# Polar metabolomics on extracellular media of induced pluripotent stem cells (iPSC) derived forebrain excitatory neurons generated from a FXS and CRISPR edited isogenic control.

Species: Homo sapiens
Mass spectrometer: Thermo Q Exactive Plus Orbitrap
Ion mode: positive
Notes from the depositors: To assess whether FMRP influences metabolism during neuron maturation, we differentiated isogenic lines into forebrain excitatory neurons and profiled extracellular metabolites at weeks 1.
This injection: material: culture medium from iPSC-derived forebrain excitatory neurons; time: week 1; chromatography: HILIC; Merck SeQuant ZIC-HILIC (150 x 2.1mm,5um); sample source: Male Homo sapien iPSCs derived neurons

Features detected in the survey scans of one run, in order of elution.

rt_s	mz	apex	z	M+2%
4	158.118	3.8e5	-	-
4	168.113	9.3e4	-	-
4	180.113	7.7e4	-	-
6	140.082	4.4e5	-	-
6	136.087	4.3e5	-	-
6	122.071	3.5e5	-	-
6	151.098	2.3e5	-	-
6	154.097	2.0e5	-	-
6	150.103	1.6e5	-	-
6	87.056	1.4e5	-	-
7	163.098	2.8e5	-	-
7	144.077	3.2e4	-	-
9	135.092	1.0e5	-	-
9	139.098	1.0e5	-	-
9	215.104	3.9e4	-	-
9	179.082	3.6e4	-	-
9	192.113	3.3e4	-	-
15	126.074	4.1e4	-	-
15	210.124	3.3e4	-	-
15	141.139	3.2e4	-	-
15	157.061	3.1e4	-	-
15	206.092	2.9e4	-	-
16	172.133	1.2e5	-	-
16	109.101	3.6e4	-	-
16	212.087	3.4e4	-	-
18	165.066	4.0e4	-	-
19	120.056	9.0e4	-	-
19	187.144	4.9e4	-	-
19	158.081	4.4e4	-	-
19	335.157	3.9e4	-	-
19	174.103	3.4e4	-	-
22	240.170	3.4e4	-	-
22	307.130	3.2e4	-	-
23	107.049	2.9e4	-	-
25	89.108	3.3e4	-	-
25	140.107	2.9e4	-	-
25	663.452	2.5e4	-	-
26	277.095	5.1e4	-	-
26	227.103	4.7e4	-	-
26	175.090	4.2e4	-	-
26	200.093	3.9e4	-	-
26	178.061	3.5e4	-	-
26	197.092	3.2e4	-	-
28	118.083	8.9e4	-	-
28	84.064	3.5e4	-	-
28	126.111	3.4e4	-	-
28	183.077	3.1e4	-	-
29	128.082	2.2e5	-	-
29	99.092	1.9e5	-	-
29	108.064	6.8e4	-	-
29	88.051	4.0e4	-	-
29	171.076	3.7e4	-	-
29	146.092	3.2e4	-	-
29	177.102	3.1e4	-	-
31	138.066	2.2e5	-	-
31	332.185	3.1e4	-	-
32	196.080	6.0e4	-	-
32	181.134	3.2e4	-	-
34	163.075	2.8e4	-	-
35	211.180	4.0e4	-	-
35	326.280	2.8e4	-	-
36	206.067	3.5e4	-	-
38	188.129	3.7e4	-	-
38	161.128	3.5e4	-	-
38	142.061	3.3e4	-	-
39	72.081	5.1e5	-	-
39	97.040	1.3e5	-	-
39	235.180	1.0e5	-	-
39	131.060	1.0e5	-	-
39	130.098	9.7e4	-	-
39	131.082	7.6e4	-	-
39	199.152	5.6e4	-	-
39	230.139	3.9e4	-	-
39	141.085	3.7e4	-	-
39	152.118	3.4e4	-	-
39	141.051	2.8e4	-	-
41	148.087	2.2e5	-	-
41	141.102	1.6e5	-	-
41	164.082	1.2e5	-	-
41	150.091	4.2e4	-	-
41	178.086	4.0e4	-	-
41	114.103	3.7e4	-	-
41	238.180	3.2e4	-	-
41	134.096	3.1e4	-	-
41	173.071	2.9e4	-	-
41	421.173	2.7e4	-	-
42	121.076	1.4e5	-	-
42	223.119	4.3e4	-	-
42	194.104	4.1e4	-	-
42	146.071	3.7e4	-	-
42	171.076	3.1e4	-	-
42	211.108	2.8e4	-	-
42	149.060	2.8e4	-	-
44	212.084	4.4e4	-	-
44	171.138	4.2e4	-	-
45	126.074	4.0e4	-	-
45	186.087	3.6e4	-	-
45	73.085	3.4e4	-	-
45	156.138	2.7e4	-	-
48	114.128	2.6e5	-	-
48	106.087	2.2e5	-	-
48	106.065	4.4e4	-	-
50	139.087	1.6e5	-	-
50	126.103	1.4e5	-	-
50	138.103	1.3e5	-	-
50	130.154	6.8e4	-	-
50	175.087	4.0e4	-	-
50	109.101	3.9e4	-	-
50	177.102	3.6e4	-	-
50	159.100	2.9e4	-	-
50	123.075	2.5e4	-	-
51	189.123	4.3e4	-	-
51	211.144	3.7e4	-	-
51	335.158	3.6e4	-	-
51	158.040	3.6e4	-	-
51	123.081	3.2e4	-	-
52	130.163	6.2e4	-	-
52	212.105	4.0e4	-	-
52	164.071	3.5e4	-	-
52	173.092	2.8e4	-	-
54	190.097	3.9e4	-	-
54	174.055	3.8e4	-	-
54	277.095	3.5e4	-	-
54	128.144	2.8e4	-	-
55	149.082	2.2e5	-	-
55	208.023	8.5e4	-	-
55	154.061	5.3e4	-	-
55	112.040	5.1e4	-	-
55	147.092	4.9e4	-	-
55	162.066	4.7e4	-	-
55	156.113	4.1e4	-	-
55	144.077	4.1e4	-	-
55	177.066	4.0e4	-	-
55	208.144	4.0e4	-	-
55	283.165	3.7e4	-	-
55	206.092	3.6e4	-	-
55	136.112	3.3e4	-	-
55	137.090	3.3e4	-	-
55	118.098	3.3e4	-	-
55	222.149	2.8e4	-	-
55	181.133	2.8e4	-	-
57	194.104	3.8e4	-	-
57	134.118	3.3e4	-	-
60	297.220	4.9e4	-	-
60	137.059	4.6e4	-	-
60	224.114	3.9e4	-	-
60	161.128	2.9e4	-	-
61	191.085	4.2e4	-	-
61	114.075	3.7e4	-	-
61	149.074	3.4e4	-	-
61	663.453	3.1e4	-	-
63	130.154	7.6e4	-	-
63	89.108	3.3e4	-	-
64	163.075	4.0e4	-	-
64	178.036	4.0e4	-	-
66	208.022	6.1e4	-	-
66	171.076	4.0e4	-	-
67	147.055	9.1e4	-	-
67	144.138	3.3e4	-	-
67	159.100	2.8e4	-	-
67	163.133	2.6e4	-	-
68	212.106	4.4e4	-	-
68	142.061	3.9e4	-	-
68	134.096	2.9e4	-	-
70	101.060	3.4e4	-	-
70	188.129	3.4e4	-	-
71	198.149	4.1e5	-	-
71	152.118	3.1e4	-	-
71	203.184	3.0e4	-	-
73	178.098	7.9e4	-	-
73	123.081	3.6e4	-	-
76	146.071	2.8e4	-	-
77	128.107	9.6e4	-	-
77	169.142	4.6e4	-	-
77	232.119	4.0e4	-	-
77	141.139	3.4e4	-	-
77	182.129	3.3e4	-	-
77	112.059	3.1e4	-	-
77	116.090	2.9e4	-	-
77	326.280	2.8e4	-	-
79	208.023	7.0e4	-	-
79	178.086	3.6e4	-	-
79	200.093	3.2e4	-	-
79	153.139	2.5e4	-	-
80	157.170	5.3e4	-	-
80	209.201	4.1e4	-	-
80	175.090	3.8e4	-	-
80	194.137	3.3e4	-	-
80	83.086	2.7e4	-	-
82	195.123	5.7e4	-	-
82	133.097	5.5e4	-	-
82	170.118	4.9e4	-	-
82	164.118	3.2e4	-	-
82	179.081	2.9e4	-	-
82	203.093	2.8e4	-	-
83	125.082	1.8e5	-	-
83	277.062	4.6e4	-	-
83	169.068	3.9e4	-	-
83	180.088	3.3e4	-	-
83	211.144	3.2e4	-	-
83	156.138	3.0e4	-	-
83	157.989	2.8e4	-	-
84	118.082	9.6e4	-	-
84	186.112	5.1e4	-	-
84	212.084	4.5e4	-	-
84	183.078	3.4e4	-	-
87	238.180	3.3e4	-	-
89	234.918	4.6e4	-	-
89	206.067	3.2e4	-	-
89	123.075	3.2e4	-	-
89	208.170	2.7e4	-	-
90	337.296	4.2e4	-	-
90	215.158	3.6e4	-	-
92	122.081	4.8e4	-	-
92	214.108	3.9e4	-	-
92	225.123	3.4e4	-	-
93	109.040	3.2e4	-	-
93	135.055	3.2e4	-	-
93	221.074	3.1e4	-	-
93	113.035	2.9e4	-	-
93	107.967	2.4e4	-	-
95	296.051	4.3e4	-	-
95	164.107	3.5e4	-	-
95	178.036	3.1e4	-	-
95	105.070	2.3e4	-	-
96	140.107	4.2e4	-	-
96	158.081	3.6e4	-	-
98	550.628	3.7e4	-	-
98	210.079	3.7e4	-	-
98	152.093	3.3e4	-	-
98	119.061	3.2e4	-	-
99	225.131	1.1e5	-	-
100	206.154	2.1e5	-	-
100	85.040	5.1e4	-	-
100	214.984	3.4e4	-	-
100	141.139	3.1e4	-	-
102	146.118	1.4e5	-	-
102	192.009	4.1e4	-	-
102	156.113	3.9e4	-	-
102	193.002	3.9e4	-	-
102	194.104	3.8e4	-	-
102	164.071	3.1e4	-	-
102	141.085	2.9e4	-	-
103	137.090	3.9e4	-	-
103	157.989	3.0e4	-	-
105	222.112	6.4e4	-	-
105	252.025	4.4e4	-	-
105	388.342	4.2e4	-	-
105	230.139	3.3e4	-	-
105	208.108	3.3e4	-	-
106	126.066	2.6e5	-	-
106	134.071	2.3e5	-	-
106	155.154	1.8e5	-	-
106	145.097	1.3e5	-	-
106	281.125	4.8e4	-	-
106	114.075	4.4e4	-	-
106	158.093	4.0e4	-	-
106	160.076	4.0e4	-	-
106	165.066	3.9e4	-	-
106	178.128	3.7e4	-	-
106	438.379	3.5e4	-	-
106	88.051	3.4e4	-	-
106	200.093	3.3e4	-	-
106	134.118	3.3e4	-	-
106	178.086	3.2e4	-	-
106	191.085	3.0e4	-	-
106	203.093	2.9e4	-	-
106	188.107	2.8e4	-	-
106	205.086	2.4e4	-	-
108	85.077	3.3e5	-	-
108	144.077	4.3e4	-	-
108	153.113	3.6e4	-	-
108	89.108	3.5e4	-	-
108	219.124	3.3e4	-	-
108	158.986	3.2e4	-	-
109	199.217	1.1e5	-	-
109	218.104	5.4e4	-	-
109	159.100	3.2e4	-	-
109	203.184	2.9e4	-	-
109	163.133	2.9e4	-	-
109	208.119	2.6e4	-	-
111	238.199	1.5e5	-	-
111	182.190	8.3e4	-	-
111	199.108	4.0e4	-	-
111	126.074	3.4e4	-	-
111	141.051	3.2e4	-	-
111	170.165	3.0e4	-	-
111	159.157	2.9e4	-	-
112	311.126	1.0e5	-	-
112	196.133	4.5e4	-	-
112	152.118	2.8e4	-	-
114	554.176	1.0e5	-	-
114	628.195	1.0e5	1	-
114	118.083	8.5e4	-	-
114	702.213	8.2e4	-	-
114	776.231	5.2e4	-	-
114	156.981	4.6e4	-	-
115	371.101	1.7e5	-	-
115	223.064	8.0e4	-	-
115	445.120	5.2e4	-	-
115	171.138	4.6e4	-	-
115	850.250	4.1e4	-	-
115	283.165	3.8e4	-	-
115	149.060	3.2e4	-	-
116	463.130	6.1e4	-	-
116	200.128	4.8e4	-	-
116	168.102	4.2e4	-	-
118	211.180	9.2e4	-	-
118	71.061	5.3e4	-	-
118	209.103	4.4e4	-	-
118	139.061	3.2e4	-	-
119	421.317	4.7e5	1	-
119	113.060	1.6e5	-	-
119	703.213	1.4e5	1	-
119	505.411	9.7e4	-	-
119	135.081	6.0e4	-	-
119	111.044	4.7e4	-	-
119	663.453	4.5e4	-	-
121	404.207	4.1e5	-	-
121	105.070	2.1e5	-	-
121	432.238	1.6e5	-	-
121	109.101	9.9e4	-	-
121	434.312	7.7e4	-	-
122	111.080	1.1e5	-	-
124	206.091	3.2e5	-	-
125	983.242	3.7e5	-	-
125	195.005	3.3e5	-	-
125	97.026	3.0e5	-	-
125	136.067	1.7e5	-	-
126	104.475	4.7e5	-	-
126	71.049	4.7e5	-	-
126	104.362	3.6e5	-	-
126	470.474	3.3e5	-	-
126	508.100	2.9e5	-	-
126	137.046	2.7e5	-	-
126	469.821	2.4e5	-	-
126	283.058	1.8e5	-	-
128	160.062	2.8e5	-	-
128	117.785	2.1e5	-	-
128	109.051	1.8e5	-	-
128	149.000	1.8e5	-	-
128	95.086	1.6e5	-	-
128	98.981	1.6e5	-	-
128	135.053	1.6e5	-	-
131	223.154	2.2e5	-	-
132	240.180	4.9e5	-	-
132	474.153	2.5e5	-	-
132	121.101	1.2e5	-	-
134	279.093	4.2e5	-	-
134	408.187	4.0e5	1	-
134	456.129	2.6e5	-	-
134	470.228	1.2e5	-	-
134	163.112	9.6e4	-	-
134	101.060	8.2e4	-	-
134	230.175	7.1e4	-	-
135	97.065	2.1e5	-	-
135	115.076	1.8e5	-	-
135	963.266	1.4e5	-	-
135	137.096	1.2e5	-	-
135	111.081	1.2e5	-	-
135	255.159	1.1e5	-	-
135	113.060	1.1e5	-	-
135	240.159	1.1e5	-	-
135	141.091	6.9e4	-	-
135	182.190	6.9e4	-	-
136	119.086	1.3e5	-	-
136	336.201	8.6e4	-	-
136	109.065	8.1e4	-	-
136	258.243	7.9e4	-	-
136	353.048	6.1e4	-	-
138	236.128	3.9e5	-	-
138	166.086	2.9e5	-	-
138	681.231	2.5e5	1	-
138	154.053	1.6e5	-	-
138	169.086	1.2e5	-	-
138	109.101	1.1e5	-	-
138	183.102	1.1e5	-	-
138	514.108	9.8e4	-	-
138	155.107	7.3e4	-	-
139	442.112	4.0e5	-	-
139	120.081	3.4e5	-	-
139	476.306	1.7e5	-	-
139	230.248	1.5e5	-	-
139	458.143	9.9e4	-	-
139	150.091	6.9e4	-	-
139	179.107	6.6e4	-	-
141	432.280	2.5e5	-	-
141	244.190	2.4e5	-	-
141	984.245	1.1e5	-	-
141	703.213	8.8e4	-	-
141	149.096	5.4e4	-	-
142	778.283	2.9e5	1	-
142	202.144	1.6e5	-	-
142	165.031	1.2e5	-	-
142	262.237	1.2e5	-	-
142	190.032	1.1e5	-	-
142	156.138	8.5e4	-	-
142	167.107	4.7e4	-	-
142	132.056	4.2e4	-	-
144	239.106	4.3e5	-	-
